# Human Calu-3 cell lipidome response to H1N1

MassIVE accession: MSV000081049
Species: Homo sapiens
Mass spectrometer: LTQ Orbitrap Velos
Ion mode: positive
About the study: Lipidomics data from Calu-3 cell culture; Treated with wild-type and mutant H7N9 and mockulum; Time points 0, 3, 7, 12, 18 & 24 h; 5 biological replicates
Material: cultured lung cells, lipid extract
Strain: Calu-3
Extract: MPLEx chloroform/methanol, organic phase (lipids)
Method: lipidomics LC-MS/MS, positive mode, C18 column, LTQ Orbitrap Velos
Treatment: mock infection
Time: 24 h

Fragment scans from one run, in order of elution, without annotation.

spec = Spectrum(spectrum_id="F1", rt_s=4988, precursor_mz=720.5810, peak_list={711.913: 2, 703.754: 3, 702.909: 9, 702.177: 11, 684.432: 2, 677.743: 2, 676.610: 2, 675.662: 2, 663.291: 2, 662.364: 4, 660.413: 6, 594.495: 4, 593.510: 5, 579.628: 3, 519.545: 2, 184.981: 3, 184.048: 100})

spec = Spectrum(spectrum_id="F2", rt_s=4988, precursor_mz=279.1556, peak_list={261.216: 20, 261.133: 15, 237.045: 15, 237.000: 13, 224.975: 16, 222.972: 18, 219.037: 52, 218.905: 20, 207.971: 19, 206.972: 17, 205.972: 18, 149.021: 100, 137.130: 13, 135.115: 14, 123.115: 18, 121.099: 14, 109.100: 34, 95.084: 29})

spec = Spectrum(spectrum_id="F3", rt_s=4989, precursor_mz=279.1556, peak_list={262.206: 6, 261.234: 100, 252.180: 6, 251.205: 7, 237.246: 9, 223.109: 5, 221.080: 6, 219.166: 26, 217.141: 6, 205.180: 57, 195.125: 15, 182.988: 9, 167.147: 14, 149.077: 19, 137.087: 4, 125.117: 8, 120.918: 11, 97.131: 11})

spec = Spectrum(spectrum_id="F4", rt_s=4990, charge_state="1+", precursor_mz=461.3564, peak_list={459.183: 21, 443.384: 5, 434.501: 5, 416.779: 4, 403.225: 10, 401.242: 5, 319.122: 5, 224.974: 18, 223.974: 35, 222.973: 100, 179.024: 21, 161.999: 7, 149.021: 40, 137.999: 14, 135.115: 6, 123.115: 7, 109.100: 5, 95.084: 6})

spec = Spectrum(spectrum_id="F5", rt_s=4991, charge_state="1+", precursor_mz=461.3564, peak_list={459.285: 13, 452.259: 46, 444.265: 72, 443.334: 95, 426.174: 19, 419.495: 12, 403.182: 100, 402.397: 14, 401.084: 74, 383.313: 14, 335.357: 12, 321.301: 17, 307.130: 13, 303.181: 22, 289.139: 53, 179.090: 14, 155.160: 26, 141.072: 15})

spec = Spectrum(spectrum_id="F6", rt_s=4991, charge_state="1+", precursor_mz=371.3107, peak_list={355.065: 13, 353.284: 8, 329.072: 7, 310.991: 6, 310.943: 5, 285.903: 19, 285.006: 20, 268.944: 9, 268.259: 18, 195.033: 98, 147.063: 18, 133.084: 24, 129.053: 85, 116.967: 18, 111.043: 100, 106.085: 11, 104.991: 13, 101.058: 45})

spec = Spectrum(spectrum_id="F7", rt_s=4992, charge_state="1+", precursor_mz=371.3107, peak_list={355.104: 36, 354.397: 6, 353.271: 14, 329.146: 3, 313.285: 2, 311.007: 11, 289.048: 3, 268.322: 4, 259.125: 100, 241.191: 29, 147.010: 22, 129.019: 21, 111.113: 3})

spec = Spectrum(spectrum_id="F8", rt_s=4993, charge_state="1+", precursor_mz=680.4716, peak_list={671.792: 8, 663.471: 77, 662.360: 100, 652.512: 13, 651.540: 9, 649.554: 8, 648.316: 15, 644.333: 10, 639.522: 8, 636.342: 12, 624.472: 26, 623.613: 9, 622.747: 21, 620.404: 33, 552.432: 8, 512.297: 15, 380.419: 10, 325.246: 9})

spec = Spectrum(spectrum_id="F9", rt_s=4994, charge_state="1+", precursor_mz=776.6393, peak_list={759.557: 14, 758.506: 64, 754.576: 7, 753.144: 10, 752.303: 6, 733.653: 13, 714.595: 9, 652.735: 19, 591.451: 11, 573.505: 5, 571.497: 4, 520.117: 5, 492.539: 4, 489.539: 4, 483.503: 8, 186.168: 4, 185.141: 11, 184.035: 100})

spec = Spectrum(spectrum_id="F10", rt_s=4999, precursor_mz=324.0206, peak_list={307.144: 5, 306.323: 23, 305.259: 4, 282.129: 3, 281.168: 4, 268.326: 2, 266.127: 3, 265.031: 55, 263.958: 100})

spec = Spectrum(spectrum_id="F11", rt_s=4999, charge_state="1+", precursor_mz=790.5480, peak_list={649.507: 6, 607.496: 3, 186.074: 5, 185.074: 13, 184.070: 100, 146.980: 2, 133.084: 4, 128.105: 4, 124.998: 2})

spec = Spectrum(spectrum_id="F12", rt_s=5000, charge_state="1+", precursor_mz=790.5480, peak_list={773.745: 34, 772.505: 59, 747.735: 92, 740.556: 10, 731.614: 100, 663.835: 14, 649.633: 34, 607.666: 9, 605.722: 28, 591.630: 31, 588.627: 12, 562.981: 11, 534.789: 12, 508.379: 11, 491.973: 9, 484.108: 10, 185.097: 8, 184.011: 20})

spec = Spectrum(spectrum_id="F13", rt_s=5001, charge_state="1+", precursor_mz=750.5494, peak_list={400.992: 15, 399.991: 7, 398.989: 6, 387.284: 7, 361.267: 3, 316.899: 2, 186.075: 7, 185.074: 19, 184.071: 100, 124.998: 2})

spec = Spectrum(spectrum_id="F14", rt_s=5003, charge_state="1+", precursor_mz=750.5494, peak_list={734.326: 14, 733.432: 27, 732.570: 73, 731.738: 29, 707.571: 47, 706.524: 30, 691.978: 68, 691.109: 19, 690.265: 21, 665.323: 18, 652.570: 15, 551.234: 13, 392.345: 17, 390.253: 69, 387.299: 13, 364.255: 25, 185.049: 12, 183.995: 100})

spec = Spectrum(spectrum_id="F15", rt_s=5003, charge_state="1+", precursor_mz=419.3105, peak_list={401.258: 4, 361.170: 5, 360.833: 34, 359.036: 8, 318.966: 10, 316.937: 6, 304.843: 4, 283.746: 4, 264.980: 5, 253.885: 4, 248.163: 5, 224.975: 5, 207.961: 6, 149.021: 100, 135.078: 27, 123.079: 5, 117.069: 7, 109.099: 5})

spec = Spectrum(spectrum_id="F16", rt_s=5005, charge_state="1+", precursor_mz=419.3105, peak_list={402.260: 18, 401.290: 34, 391.471: 3, 383.343: 2, 377.286: 3, 363.259: 3, 362.329: 3, 361.035: 10, 360.078: 5, 359.092: 15, 349.330: 4, 331.299: 4, 326.774: 5, 321.327: 3, 293.128: 32, 275.094: 100, 148.995: 12, 127.140: 49})

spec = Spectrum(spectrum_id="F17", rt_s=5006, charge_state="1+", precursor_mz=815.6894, peak_list={798.654: 26, 797.660: 60, 757.531: 19, 756.647: 10, 755.705: 11, 741.631: 8, 730.503: 14, 727.821: 12, 717.443: 14, 658.454: 6, 646.526: 5, 643.651: 8, 630.344: 8, 559.430: 20, 489.135: 16, 393.360: 6, 185.023: 5, 184.053: 100})

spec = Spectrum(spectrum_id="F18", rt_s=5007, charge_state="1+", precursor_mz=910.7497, peak_list={902.248: 16, 901.454: 17, 893.853: 50, 892.838: 94, 852.790: 65, 851.749: 100, 850.676: 67, 825.771: 86, 810.690: 16, 653.721: 27, 642.347: 17, 628.605: 19, 627.713: 74, 626.768: 42, 625.742: 42, 600.675: 24, 599.633: 30, 184.087: 96})

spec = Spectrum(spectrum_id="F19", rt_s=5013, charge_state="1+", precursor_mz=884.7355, peak_list={876.451: 3, 867.598: 8, 866.477: 6, 827.410: 2, 825.687: 5, 824.669: 11, 799.855: 3, 701.806: 4, 628.540: 5, 627.573: 3, 616.651: 5, 602.652: 2, 601.656: 7, 600.725: 6, 599.527: 4, 183.983: 100})

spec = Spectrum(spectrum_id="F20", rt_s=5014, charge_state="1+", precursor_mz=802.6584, peak_list={784.676: 18, 759.449: 6, 754.646: 3, 745.733: 2, 742.408: 6, 697.234: 4, 679.618: 3, 665.939: 2, 661.633: 5, 630.322: 2, 560.458: 3, 545.603: 4, 504.362: 2, 185.068: 3, 184.025: 100})

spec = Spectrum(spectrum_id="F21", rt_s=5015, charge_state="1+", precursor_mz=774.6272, peak_list={757.758: 9, 756.670: 7, 738.595: 5, 732.323: 3, 731.431: 18, 714.654: 4, 562.435: 2, 547.360: 3, 510.258: 4, 506.352: 3, 184.862: 2, 183.967: 100})

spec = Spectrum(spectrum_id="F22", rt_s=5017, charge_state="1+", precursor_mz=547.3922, peak_list={467.214: 5, 305.134: 100, 263.015: 13, 248.205: 2, 232.882: 2, 224.976: 3, 220.969: 2, 207.970: 3, 205.963: 3, 193.010: 40, 165.089: 3, 137.998: 4, 137.130: 2, 133.084: 8, 123.115: 4, 121.063: 4, 109.100: 4, 95.085: 4})

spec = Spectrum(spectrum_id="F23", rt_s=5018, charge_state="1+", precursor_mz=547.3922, peak_list={538.447: 3, 531.116: 4, 530.164: 53, 529.018: 11, 503.302: 2, 501.328: 4, 490.012: 3, 489.176: 9, 488.133: 5, 487.147: 15, 435.185: 61, 417.174: 10, 323.149: 22, 305.104: 100, 192.957: 5})

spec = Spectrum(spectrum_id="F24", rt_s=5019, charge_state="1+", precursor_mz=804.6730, peak_list={787.587: 6, 786.643: 20, 782.804: 4, 774.859: 3, 761.853: 3, 745.582: 12, 743.922: 6, 741.705: 4, 730.421: 4, 716.389: 3, 605.687: 3, 591.433: 5, 568.759: 3, 548.758: 3, 504.139: 4, 491.298: 3, 184.935: 3, 184.064: 100})

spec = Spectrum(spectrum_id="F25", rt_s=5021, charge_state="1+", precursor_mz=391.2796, peak_list={374.204: 2, 373.325: 6, 333.230: 3, 331.226: 5, 279.157: 100, 261.045: 26, 167.015: 20, 148.993: 86, 113.092: 27})

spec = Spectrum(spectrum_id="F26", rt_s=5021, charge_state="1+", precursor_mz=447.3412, peak_list={442.801: 3, 362.921: 2, 262.809: 3, 261.319: 3, 245.980: 3, 222.976: 4, 205.963: 3, 184.146: 3, 164.003: 3, 154.855: 3, 149.021: 100})

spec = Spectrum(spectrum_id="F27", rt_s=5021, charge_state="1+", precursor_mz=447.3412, peak_list={439.002: 3, 430.360: 13, 429.361: 19, 411.336: 3, 405.364: 4, 401.341: 3, 389.166: 5, 387.140: 3, 371.286: 3, 349.264: 3, 309.252: 2, 307.165: 28, 289.082: 100, 149.027: 7, 141.093: 85, 99.107: 9})

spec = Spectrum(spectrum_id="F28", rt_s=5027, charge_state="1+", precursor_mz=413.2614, peak_list={403.729: 3, 396.343: 6, 395.244: 18, 394.313: 3, 377.202: 3, 371.117: 5, 369.163: 2, 367.310: 4, 355.096: 9, 353.140: 17, 328.257: 3, 325.181: 3, 313.249: 2, 301.096: 100, 281.197: 3, 269.197: 5, 255.232: 4, 171.008: 4})

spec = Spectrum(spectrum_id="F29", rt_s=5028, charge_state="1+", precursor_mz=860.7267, peak_list={843.692: 14, 842.802: 9, 825.871: 2, 803.312: 4, 802.010: 6, 800.628: 12, 776.313: 4, 773.687: 4, 714.543: 3, 660.568: 2, 653.619: 3, 605.907: 4, 604.431: 6, 582.357: 2, 561.592: 3, 186.074: 7, 185.022: 20, 184.002: 100})

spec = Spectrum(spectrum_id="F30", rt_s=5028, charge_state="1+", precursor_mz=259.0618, peak_list={259.062: 100, 241.155: 1, 240.265: 1, 230.245: 1, 217.015: 12, 199.147: 1, 172.953: 1, 156.958: 5, 121.027: 1, 117.028: 1, 116.967: 3, 114.912: 7})
